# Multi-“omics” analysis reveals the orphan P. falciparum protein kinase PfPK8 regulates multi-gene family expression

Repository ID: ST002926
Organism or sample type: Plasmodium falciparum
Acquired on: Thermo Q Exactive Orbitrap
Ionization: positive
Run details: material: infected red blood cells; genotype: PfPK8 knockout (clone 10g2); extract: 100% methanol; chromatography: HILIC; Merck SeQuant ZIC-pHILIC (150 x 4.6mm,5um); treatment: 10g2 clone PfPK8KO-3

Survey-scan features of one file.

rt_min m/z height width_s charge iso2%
22.80 147.097 1.5e5 7 - -
22.82 209.075 1.7e5 26 1 17
23.22 217.068 1.9e5 37 1 -
23.64 219.109 1.9e5 16 - -
23.64 213.075 1.3e5 19 - -
23.66 349.230 7.5e5 12 1 -
23.66 197.101 6.3e5 21 1 -
23.66 176.116 4.5e5 19 - -
23.66 238.115 2.2e5 22 - -
23.66 371.215 2.0e5 14 1 -
23.67 219.083 1.5e5 19 - -
23.71 175.094 2.3e5 12 - -
23.73 175.106 5.5e5 11 - -
23.78 175.103 5.3e5 13 - -
25.04 141.051 1.6e5 114 - -
25.66 239.139 1.6e5 185 - -
25.83 186.944 2.0e5 10 1 13
25.85 292.908 1.7e5 7 1 -
25.88 217.068 2.4e5 35 1 -
25.90 413.288 2.5e5 28 - -
25.90 205.068 2.3e5 28 - -
26.08 128.966 6.2e5 4 - -
26.08 168.965 1.7e5 3 - -
26.08 234.950 1.3e5 5 - -
26.13 168.928 2.6e5 6 - -
26.13 519.836 2.2e5 14 - -
26.13 718.835 1.4e5 4 - -
26.15 128.963 1.2e6 7 - -
26.15 128.941 5.1e5 12 - -
26.15 168.961 3.8e5 10 - -
26.15 234.942 3.3e5 12 - -
26.15 409.231 1.9e5 17 - -
26.15 234.887 1.4e5 9 - -
26.15 447.348 1.4e5 13 - -
26.16 580.367 2.8e5 14 - -
26.16 622.358 2.5e5 16 2 -
26.16 488.838 1.5e5 13 - -
26.16 634.817 1.4e5 11 - -
26.18 862.813 9.2e5 16 1 -
26.18 801.815 4.6e5 13 - -
26.18 106.972 4.3e5 16 - -
26.18 234.077 3.7e5 29 - -
26.18 779.833 2.3e5 16 - -
26.18 885.294 2.1e5 17 - -
26.18 1105.740 2.1e5 16 - -
26.18 728.322 2.1e5 10 - -
26.18 381.878 2.1e5 17 - -
26.18 896.285 1.5e5 7 2 -
26.18 687.802 1.3e5 11 - -
26.20 358.893 1.3e6 16 - -
26.20 946.795 8.4e5 13 1 -
26.20 895.785 6.0e5 13 1 -
26.20 937.776 4.7e5 14 1 -
26.20 665.820 4.2e5 12 - -
26.20 433.883 4.2e5 16 - -
26.20 592.798 3.8e5 17 - -
26.20 1063.750 3.7e5 10 1 -
26.20 381.904 3.5e5 16 - -
26.20 1074.741 3.3e5 13 - -
26.20 782.775 2.9e5 14 - -
26.20 770.313 2.7e5 7 - -
26.20 748.331 2.7e5 13 2 -
26.20 298.922 2.4e5 17 - -
26.20 561.827 2.3e5 9 - -
26.20 1001.745 1.7e5 5 - -
26.20 382.905 1.6e5 19 - -
26.20 420.867 1.5e5 6 - -
26.20 625.797 1.5e5 13 - -
26.20 329.891 1.5e5 19 - -
26.20 664.850 1.4e5 10 - -
26.20 476.375 1.3e5 9 2 -
26.20 764.739 1.3e5 13 - -
26.20 413.265 1.3e5 10 - -
26.20 1043.738 1.2e5 10 - -
26.22 676.811 1.2e6 15 - -
26.22 530.829 9.1e5 14 1 -
26.22 614.810 8.8e5 14 - -
26.22 1052.759 8.0e5 13 1 -
26.22 853.794 7.6e5 12 - -
26.22 1136.741 7.6e5 12 1 -
26.22 612.835 5.8e5 13 - -
26.22 873.803 5.8e5 11 1 -
26.22 760.793 5.1e5 13 - -
26.22 497.856 4.4e5 13 - -
26.22 398.886 4.0e5 16 - -
26.22 382.875 3.1e5 16 - -
26.22 591.357 2.8e5 15 2 -
26.22 1189.720 2.7e5 7 - -
26.22 812.304 2.6e5 16 - -
26.22 1094.749 2.5e5 13 - -
26.22 1032.755 2.5e5 15 - -
26.22 928.757 2.4e5 11 - -
26.22 832.314 2.3e5 4 - -
26.22 314.903 2.2e5 14 - -
26.22 999.776 2.1e5 12 - -
26.22 791.793 2.1e5 14 - -
26.22 833.785 1.9e5 10 - -
26.22 790.323 1.9e5 10 - -
26.22 980.268 1.5e5 9 - -
26.22 950.738 1.5e5 3 - -
